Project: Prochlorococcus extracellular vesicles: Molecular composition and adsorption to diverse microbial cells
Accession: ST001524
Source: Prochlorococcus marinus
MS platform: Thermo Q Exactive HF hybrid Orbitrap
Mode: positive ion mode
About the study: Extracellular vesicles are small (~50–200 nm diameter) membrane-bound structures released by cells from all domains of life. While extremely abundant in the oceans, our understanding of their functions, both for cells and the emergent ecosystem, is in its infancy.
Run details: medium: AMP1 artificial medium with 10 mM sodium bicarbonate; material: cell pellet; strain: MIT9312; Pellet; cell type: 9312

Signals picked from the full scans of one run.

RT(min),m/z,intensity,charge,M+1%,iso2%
9.99,182.033,4.7e6,1,2,47
10.00,438.160,1.1e6,1,17,-
10.02,250.988,2.9e6,1,2,-
10.02,265.004,9.8e5,-,-,-
10.12,256.082,2.3e6,1,10,-
10.12,124.040,1.2e6,1,6,-
10.13,171.113,4.1e6,-,-,-
10.16,166.053,1.7e6,1,6,5
10.18,148.106,8.8e6,1,1,1
10.18,112.087,2.6e6,1,6,-
10.18,97.077,2.1e6,-,-,-
10.18,165.132,2.0e6,-,-,-
10.18,149.109,9.5e5,1,9,-
10.30,119.082,9.3e5,-,-,-
10.54,244.085,4.8e6,1,7,4
10.67,182.067,3.0e6,1,6,-
10.69,120.066,2.4e6,1,5,-
11.09,194.078,1.6e6,-,-,-
11.09,235.104,1.1e6,1,14,16
11.11,234.077,2.1e6,1,7,6
11.13,90.056,1.0e7,1,3,-
11.14,93.074,2.3e6,1,3,-
11.19,212.095,1.3e7,1,7,1
11.20,156.077,4.4e6,1,7,3
11.20,157.074,1.7e6,1,7,-
11.22,118.087,8.4e6,-,-,-
11.22,110.072,2.2e6,-,-,-
11.22,849.187,7.7e5,1,66,43
11.23,291.069,9.6e6,1,10,2
11.25,332.083,4.1e6,1,22,14
11.25,104.071,3.7e6,1,5,-
11.25,559.135,2.5e6,1,31,16
11.25,290.135,1.6e6,1,13,-
11.25,286.113,1.4e6,1,10,-
11.25,373.109,1.4e6,1,25,12
11.31,100.113,8.5e6,1,7,-
11.44,178.123,1.5e6,1,12,-
11.47,133.061,8.2e5,-,-,-
11.48,147.076,1.5e6,1,6,-
11.48,130.050,1.0e6,1,6,-
11.52,124.041,1.3e6,-,-,-
11.53,181.031,2.2e6,-,-,-
11.55,199.041,1.3e6,-,-,-
11.70,94.046,1.3e6,-,-,-
11.72,119.082,1.2e6,-,-,-
11.72,101.071,1.2e6,-,-,-
11.72,85.077,1.2e6,-,-,-
11.73,103.087,1.8e6,-,-,-
11.75,104.071,3.3e6,1,5,-
11.78,360.150,1.4e7,1,13,3
11.78,707.209,4.4e6,1,42,22
11.78,406.119,2.3e6,1,28,14
11.78,190.071,2.3e6,1,8,-
11.78,366.095,1.3e6,-,-,-
11.78,325.113,1.2e6,1,15,-
11.78,165.051,1.0e6,1,11,-
11.78,145.050,9.6e5,1,8,-
11.78,127.039,9.1e5,-,-,-
11.78,180.087,8.2e5,-,-,-
11.78,97.029,7.7e5,-,-,-
11.79,245.051,1.1e6,1,14,14
11.82,365.094,4.4e6,-,-,-
11.82,525.167,1.2e6,2,58,-
11.84,106.050,2.8e6,1,3,-
11.84,90.056,1.7e6,-,-,-
11.84,189.123,1.0e6,1,9,-
11.86,156.077,1.2e6,-,-,-
11.87,296.116,1.2e6,1,11,-
11.89,365.105,8.2e7,1,14,3
11.89,512.146,8.5e6,1,30,16
11.89,490.177,3.4e6,1,20,4
11.90,348.070,1.6e7,-,-,-
11.90,381.079,4.4e6,1,15,7
11.90,576.194,1.2e6,1,24,-
11.92,681.168,7.4e5,1,60,42
11.95,219.098,2.4e6,1,11,-
11.95,349.074,1.7e6,-,-,-
11.96,402.162,2.0e6,1,17,-
11.98,85.029,8.8e5,-,-,-
11.99,172.060,9.6e5,-,-,-
12.01,130.050,1.2e8,1,6,1
12.01,252.083,9.3e6,1,14,15
12.01,424.144,3.3e6,-,-,-
12.01,333.060,1.4e6,1,12,-
12.01,131.034,1.0e6,-,-,-
12.03,148.060,5.0e8,1,6,1
12.03,84.045,5.7e7,1,5,-
12.03,171.076,3.1e7,1,8,1
12.03,102.055,2.3e7,1,5,-
12.03,317.083,2.2e7,1,20,12
12.03,149.058,1.9e6,-,-,-
12.03,182.067,1.3e6,-,-,-
12.03,206.077,1.1e6,-,-,-
12.03,276.119,7.5e5,1,19,-
12.04,464.136,2.2e6,1,28,15
12.04,125.071,1.6e6,-,-,-
12.06,212.095,2.2e7,1,8,6
12.06,664.117,3.1e6,1,24,8
12.06,211.056,3.0e6,-,-,-
12.07,252.108,6.7e6,1,10,2
